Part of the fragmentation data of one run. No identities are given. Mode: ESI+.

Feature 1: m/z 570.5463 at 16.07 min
121.109 5
135.092 8
137.113 6
149.078 7
151.179 3
225.219 49
254.306 21
272.334 100
328.343 15
496.540 14

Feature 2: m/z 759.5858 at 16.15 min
184.075 100
184.971 36
502.951 43
570.655 96
572.660 37
640.367 28
697.594 46
700.378 52
741.391 44
742.450 29

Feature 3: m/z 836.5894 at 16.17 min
184.048 2
493.430 4
494.486 6
511.554 3
651.682 3
778.564 100
798.480 3
804.577 48
806.627 3
818.668 28

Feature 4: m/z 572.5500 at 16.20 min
135.119 12
225.223 50
226.214 43
254.285 20
255.297 21
272.319 99
273.312 100
274.326 13
329.407 15
497.561 24

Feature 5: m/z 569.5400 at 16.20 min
123.034 5
135.070 9
137.051 5
149.086 6
207.149 5
225.145 45
254.240 21
272.249 100
328.306 13
496.489 12

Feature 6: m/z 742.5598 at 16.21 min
570.686 40
618.481 100
619.515 63
682.920 10
683.682 9
684.675 17
697.562 55
698.664 43
699.617 9
724.468 13

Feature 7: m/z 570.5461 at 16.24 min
123.091 5
135.082 9
225.180 42
226.276 9
254.304 18
272.322 100
273.324 18
328.363 15
496.538 11
497.593 5

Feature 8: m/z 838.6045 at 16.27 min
549.245 4
596.378 5
697.742 4
698.636 14
751.534 4
779.423 10
780.596 14
802.533 100
803.458 7
806.617 6

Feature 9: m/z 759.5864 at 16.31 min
184.057 100
635.539 21
674.265 22
677.391 23
699.439 26
700.489 38
701.379 40
715.705 84
731.022 21
741.651 35

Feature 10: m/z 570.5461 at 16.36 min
135.056 7
149.111 10
225.144 41
254.263 20
272.226 100
273.296 7
328.278 11
496.557 11
553.419 7
570.543 85

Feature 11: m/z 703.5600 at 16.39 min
184.101 100
185.074 30
186.056 10
684.591 5
685.612 14

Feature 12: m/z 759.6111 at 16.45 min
184.039 53
504.205 8
576.580 51
620.897 8
631.092 9
700.614 100
701.583 13
715.585 17
730.077 8
741.584 13

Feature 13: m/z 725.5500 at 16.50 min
146.982 19
501.486 3
519.496 3
540.475 20
541.478 100
542.481 38
664.467 3
665.470 30
666.474 14

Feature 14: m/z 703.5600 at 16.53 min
184.016 100
185.015 32
185.999 13
685.615 13

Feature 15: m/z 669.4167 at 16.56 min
283.280 6
544.495 11
545.600 5
549.368 3
587.354 3
609.253 2
611.356 100
640.631 3
651.480 8
652.624 3

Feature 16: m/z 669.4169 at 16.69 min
366.438 8
545.296 4
573.676 8
587.340 16
594.556 6
609.805 21
611.400 100
651.085 7
652.207 4
667.611 11

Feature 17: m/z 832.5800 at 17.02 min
184.069 100
185.061 27
186.061 8
355.155 2
451.278 3
604.396 3
750.726 15
772.563 3
773.524 3

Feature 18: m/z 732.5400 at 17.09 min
184.020 100
185.014 32
185.986 12
591.581 8
714.669 2
715.480 2

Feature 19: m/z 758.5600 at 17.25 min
184.056 100
185.038 26
186.058 11

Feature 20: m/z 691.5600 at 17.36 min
125.000 3
184.073 100
185.077 30
186.078 12

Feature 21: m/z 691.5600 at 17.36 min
184.058 100
185.056 34
186.095 15
673.567 16

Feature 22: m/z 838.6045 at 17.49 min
184.046 4
653.671 19
699.071 3
719.650 3
778.487 24
779.460 9
780.603 100
795.563 3
806.717 5
829.918 4

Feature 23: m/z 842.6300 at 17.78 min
464.494 7
502.340 8
518.309 10
600.230 13
757.423 9
771.567 14
783.587 21
784.661 31
804.620 100
805.639 34

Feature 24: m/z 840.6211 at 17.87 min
655.571 16
657.631 10
755.547 8
758.871 6
780.593 56
781.550 100
782.579 93
805.471 8
808.552 11
823.632 16

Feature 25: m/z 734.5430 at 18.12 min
535.523 14
675.932 15
676.581 100

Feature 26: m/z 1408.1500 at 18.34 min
686.629 3
703.658 94
704.654 100
705.639 22
717.640 4
718.644 5
886.651 61
887.689 90
888.679 23

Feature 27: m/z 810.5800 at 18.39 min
125.000 4
184.073 100
185.077 36
186.078 30
187.081 5

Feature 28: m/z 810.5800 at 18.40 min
184.029 100
185.019 43
186.031 31
187.015 6

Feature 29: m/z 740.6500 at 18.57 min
184.051 100
185.025 30
186.033 9
710.815 4
722.690 16

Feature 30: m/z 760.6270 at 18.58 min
146.982 11
184.073 2
537.570 3
555.581 2
577.563 100
701.555 39
760.628 2

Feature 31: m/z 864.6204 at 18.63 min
732.748 4
733.688 23
761.598 4
804.673 6
805.575 27
806.608 100
832.613 2
846.741 3

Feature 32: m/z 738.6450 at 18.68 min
183.999 100
185.006 15
721.630 16

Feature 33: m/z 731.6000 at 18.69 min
184.076 100
185.074 36
186.084 11
682.188 20
683.402 3
713.609 17

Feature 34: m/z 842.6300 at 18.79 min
184.048 3
783.572 13
784.548 100
804.551 12
805.573 7
824.715 2

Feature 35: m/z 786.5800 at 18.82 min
184.011 100
185.003 45
186.019 45
187.004 11
645.480 12
743.531 12

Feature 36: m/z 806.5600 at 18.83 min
184.037 2
621.531 3
622.513 17
623.531 5
745.693 12
746.535 100
747.486 29

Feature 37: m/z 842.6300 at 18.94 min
783.034 2
783.775 31
784.655 100
804.679 11
805.705 7
810.718 3

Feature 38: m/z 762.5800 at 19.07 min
125.000 4
184.073 100
185.077 46
186.078 44
187.081 10

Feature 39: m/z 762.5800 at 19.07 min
184.045 100
185.060 47
186.079 44
187.073 14
188.082 2

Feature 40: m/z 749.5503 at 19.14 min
359.327 17
360.318 22
362.431 12
388.278 28
389.354 23
390.315 100
391.376 90
608.649 14
625.577 14
731.599 44

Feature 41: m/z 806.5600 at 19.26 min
146.982 59
184.073 29
465.237 3
601.519 30
623.501 100
747.494 45
806.568 25

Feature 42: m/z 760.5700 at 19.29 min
184.056 100
185.062 32
186.100 13

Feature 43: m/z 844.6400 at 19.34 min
184.134 4
660.646 4
661.630 7
773.689 9
784.634 22
785.559 100
786.672 87
806.607 42
807.726 8

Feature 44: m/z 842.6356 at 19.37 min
184.075 4
659.526 22
783.507 100
784.596 95
785.589 3

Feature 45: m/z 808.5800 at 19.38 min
184.073 44
623.637 3
624.562 17
625.569 7
747.804 12
748.572 100
749.533 34

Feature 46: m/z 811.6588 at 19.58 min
184.019 100
185.012 27
186.087 10
627.643 2
671.585 2
753.580 9
754.690 51

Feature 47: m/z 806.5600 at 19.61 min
146.982 43
184.073 15
491.253 3
601.519 25
623.501 100
747.493 59
806.567 34

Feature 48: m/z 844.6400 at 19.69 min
183.981 31
502.558 3
773.614 5
776.689 5
784.432 11
785.512 22
786.599 100
788.690 3
806.634 38
807.674 4

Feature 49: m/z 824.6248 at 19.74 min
184.134 4
544.453 30
570.330 4
641.751 4
764.411 3
765.584 20
766.568 100
792.616 9

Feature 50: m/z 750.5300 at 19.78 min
93.070 4
184.072 5
266.282 6
267.286 9
364.261 16
365.265 19
366.266 8
385.274 47
386.277 100
387.280 71

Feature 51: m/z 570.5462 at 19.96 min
135.034 10
149.150 6
158.184 5
225.178 53
271.307 5
272.267 100
273.252 9
328.241 15
496.600 11
570.548 78

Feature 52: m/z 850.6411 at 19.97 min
544.329 52
627.637 32
666.608 6
667.675 16
765.675 51
768.664 7
790.658 31
791.599 100
792.617 86
818.665 21

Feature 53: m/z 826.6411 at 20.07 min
219.997 6
352.161 7
464.359 14
643.601 7
764.706 7
766.508 8
767.523 28
768.733 100
784.809 7
826.641 53

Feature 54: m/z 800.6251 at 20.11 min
184.064 29
185.082 8
416.277 11
464.402 8
490.440 8
676.655 5
741.649 9
742.613 100
757.621 14
771.305 17

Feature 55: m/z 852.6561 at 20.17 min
474.517 4
490.430 4
639.548 2
784.722 5
792.665 11
793.610 17
794.701 100
820.680 2
834.513 2
835.419 3

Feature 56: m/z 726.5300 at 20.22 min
266.317 2
267.330 2
361.248 20
362.265 33
363.295 19
364.252 88
365.222 100
366.227 41
707.509 14
708.498 26

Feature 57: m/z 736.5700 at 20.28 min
184.034 100
185.031 29
186.040 11

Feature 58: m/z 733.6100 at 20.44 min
184.052 100
185.050 32
186.090 14
715.702 18

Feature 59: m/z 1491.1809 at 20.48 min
713.677 2
731.571 55
745.573 4
760.568 76
774.616 9
914.744 2
943.613 100

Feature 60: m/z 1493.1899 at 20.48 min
731.673 35
732.694 48
733.685 25
760.665 40
761.680 77
762.787 42
775.686 10
943.755 52
944.742 100
945.741 68

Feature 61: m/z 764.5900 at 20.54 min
125.000 3
184.073 100
185.077 48
186.078 51
187.081 11

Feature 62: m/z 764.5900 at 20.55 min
184.047 100
185.053 49
186.059 58
187.111 14
188.101 2
705.481 2

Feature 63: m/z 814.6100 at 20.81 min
125.000 4
184.073 100
185.077 38
186.078 32
187.081 6

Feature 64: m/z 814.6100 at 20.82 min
184.024 100
185.065 44
186.061 31
187.032 5
526.391 2
673.642 3
771.504 4

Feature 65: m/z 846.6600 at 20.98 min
184.055 17
787.759 15
788.633 100
808.646 14
809.522 3

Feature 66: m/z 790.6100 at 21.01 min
125.000 3
184.073 100
185.077 41
186.078 42
187.081 8

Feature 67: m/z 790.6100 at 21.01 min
184.063 100
185.058 46
186.095 44
187.102 8
526.414 2

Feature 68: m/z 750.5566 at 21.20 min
146.982 11
184.073 36
185.077 4
439.208 3
495.266 54
551.328 100
604.533 5
607.391 71
626.521 4
663.454 17

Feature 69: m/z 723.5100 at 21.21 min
184.111 2
598.563 5
599.460 18
607.393 3
608.429 6
625.638 5
663.478 31
664.462 100
665.486 4
705.693 4

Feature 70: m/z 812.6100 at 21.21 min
183.990 100
184.993 8
631.562 2
751.499 3
752.575 12
753.504 3

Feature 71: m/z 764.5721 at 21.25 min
184.112 12
361.236 15
378.218 55
387.227 39
404.220 100
623.595 17
663.628 7
705.709 8
721.579 6
746.505 20

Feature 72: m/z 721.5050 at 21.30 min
125.000 3
184.073 100
185.077 29
186.078 20
453.198 2

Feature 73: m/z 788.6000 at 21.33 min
184.067 100
185.078 20
186.101 5
504.318 3
788.593 24

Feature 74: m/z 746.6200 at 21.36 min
184.090 100
185.065 17
603.584 3
604.631 5
605.602 39
728.682 12

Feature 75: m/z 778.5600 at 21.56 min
385.240 17
386.242 33
387.233 21
389.300 13
390.231 38
392.255 71
393.258 100
394.258 52
637.525 5
760.613 30

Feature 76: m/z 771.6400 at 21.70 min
184.082 76
364.307 8
365.293 5
407.367 5
408.370 7
629.688 6
630.650 100
711.598 15
712.650 9
753.685 10

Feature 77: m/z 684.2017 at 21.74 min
149.045 37
221.085 50
225.043 37
239.095 19
285.010 24
341.018 99
355.070 71
359.028 100
400.985 18
429.089 34

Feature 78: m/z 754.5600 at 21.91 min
361.280 15
362.296 25
363.270 16
392.319 69
393.294 100
394.280 57
613.558 3
735.652 3
736.568 29

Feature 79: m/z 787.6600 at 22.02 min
184.021 100
185.020 24
186.071 9
768.768 4
769.656 17

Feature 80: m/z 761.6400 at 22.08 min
184.104 100
185.116 28
186.122 10
743.740 19

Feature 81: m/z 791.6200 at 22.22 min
125.000 3
184.073 100
185.077 31
186.078 20
187.081 2

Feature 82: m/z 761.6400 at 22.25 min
184.033 100
185.026 27
186.018 11
743.667 16

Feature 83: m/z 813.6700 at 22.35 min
184.035 100
185.052 25
186.027 6
794.642 7
795.673 24

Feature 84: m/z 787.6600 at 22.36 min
184.052 100
185.032 21
186.079 6
768.788 2
769.739 22

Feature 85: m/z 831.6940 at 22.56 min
184.004 100
813.619 8

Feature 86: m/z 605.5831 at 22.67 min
95.085 5
153.978 4
272.298 5
299.258 100
346.333 98
413.085 4
501.193 4
514.367 4
516.777 4
570.546 55

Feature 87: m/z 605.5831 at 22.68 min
299.232 74
300.275 3
345.337 4
346.326 65
569.612 6
570.571 90
587.473 4
588.539 100

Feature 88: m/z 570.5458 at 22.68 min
135.101 9
137.072 6
225.194 49
254.287 24
271.270 10
272.294 100
299.258 44
328.302 15
496.602 8
570.552 96

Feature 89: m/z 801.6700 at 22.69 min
184.022 100
185.008 25
186.053 6
782.657 8
783.738 18

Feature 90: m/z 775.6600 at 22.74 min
184.016 100
184.999 27
186.026 10
756.665 3
757.639 18

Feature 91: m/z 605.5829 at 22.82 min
265.201 7
299.207 76
300.271 4
346.306 63
569.633 5
570.538 91
575.650 3
587.612 22
588.546 100

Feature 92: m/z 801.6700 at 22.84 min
184.022 100
184.985 27
186.004 7
782.637 5
783.636 18

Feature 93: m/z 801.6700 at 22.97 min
184.034 100
185.025 21
186.107 7
782.720 7
783.688 15

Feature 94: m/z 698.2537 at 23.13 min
149.045 55
167.056 10
207.032 13
221.085 100
225.043 74
239.095 39
281.051 37
295.103 29
299.062 37
369.122 11

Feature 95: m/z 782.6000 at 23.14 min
361.279 13
362.286 20
363.300 12
420.340 63
421.360 100
422.343 56
641.703 5
722.632 7
723.580 10
764.707 24

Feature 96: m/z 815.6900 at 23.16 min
184.038 100
185.012 30
186.017 11
797.762 25

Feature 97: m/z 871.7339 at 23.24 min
268.146 13
688.773 43
689.679 16
752.708 29
787.629 44
800.615 15
812.652 37
813.800 100
823.019 11
853.830 29

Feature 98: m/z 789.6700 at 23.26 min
184.046 100
185.069 21
186.108 6
770.723 8
771.721 17

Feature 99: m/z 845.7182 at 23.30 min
104.107 19
115.084 5
184.073 100
185.077 8
186.076 5
232.275 6
268.131 16
319.986 5
571.979 6
647.269 5

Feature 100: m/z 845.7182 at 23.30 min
184.101 49
268.082 48
269.112 21
461.353 33
620.632 14
630.692 15
761.665 62
787.731 33
789.527 27
827.759 100

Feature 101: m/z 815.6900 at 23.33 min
184.090 100
185.068 27
186.094 11
797.741 31

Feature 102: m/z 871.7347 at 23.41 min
268.178 41
688.610 38
689.677 11
787.753 27
811.799 21
812.591 100
813.696 69
852.888 7
853.834 9
854.632 13

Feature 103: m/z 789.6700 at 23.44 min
184.014 100
185.005 22
185.986 7
770.661 5
771.664 17

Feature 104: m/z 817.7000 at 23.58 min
184.082 100
185.056 27
186.068 11
774.636 4
799.768 12

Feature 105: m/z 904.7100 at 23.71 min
184.014 100
184.995 27
186.129 4
592.646 4
593.584 5
721.675 8
844.722 5
845.612 40
886.595 3

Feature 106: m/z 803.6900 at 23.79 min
184.061 100
185.047 20
186.065 6
784.680 9
785.724 17

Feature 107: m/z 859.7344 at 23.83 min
91.054 4
93.070 4
105.070 3
184.073 100
377.397 4
385.274 32
386.277 27
474.369 8
475.376 8
535.654 3

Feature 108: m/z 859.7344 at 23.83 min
184.048 9
385.229 16
386.201 14
474.384 100
475.353 98
718.789 7
800.821 3
801.669 2
830.032 5
841.669 38

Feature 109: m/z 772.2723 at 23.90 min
149.045 50
167.055 9
207.032 13
221.084 100
225.043 70
239.095 38
281.051 37
295.103 21
299.061 34
355.070 11

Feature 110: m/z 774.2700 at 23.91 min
149.045 67
184.073 98
221.084 100
222.085 25
223.081 25
225.043 73
227.039 20
239.095 42
281.051 29
299.061 31

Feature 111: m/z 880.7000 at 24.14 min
184.045 100
185.113 21
186.038 8
593.548 3
697.769 9
795.723 2
820.550 17
821.650 44
822.755 4
880.692 39

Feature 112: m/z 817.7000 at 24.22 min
184.037 100
185.015 24
186.027 7
798.753 8
799.737 20

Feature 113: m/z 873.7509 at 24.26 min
184.047 16
268.093 18
488.290 15
534.350 12
594.261 14
595.248 15
635.526 13
789.691 25
815.650 100
855.628 42

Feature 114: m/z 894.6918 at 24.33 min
184.060 100
526.310 5
590.494 2
608.478 8
836.754 8

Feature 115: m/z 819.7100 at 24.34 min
125.000 3
184.073 100
185.077 36
186.078 31
187.081 8

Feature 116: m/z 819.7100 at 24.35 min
184.066 100
185.052 49
186.084 40
187.168 9
760.716 3
799.891 3
801.857 39

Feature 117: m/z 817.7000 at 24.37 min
184.025 100
185.020 29
186.118 10
799.022 2
799.696 26

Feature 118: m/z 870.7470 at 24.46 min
184.020 49
608.484 2
632.630 14
650.579 9
794.669 100
812.586 50
813.372 2

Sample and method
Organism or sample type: Homo sapiens
MS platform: LTQ Velos ETD
Method: LC-MS/MS lipidomics positive mode
Clinical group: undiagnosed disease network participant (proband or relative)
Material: blood plasma
Title: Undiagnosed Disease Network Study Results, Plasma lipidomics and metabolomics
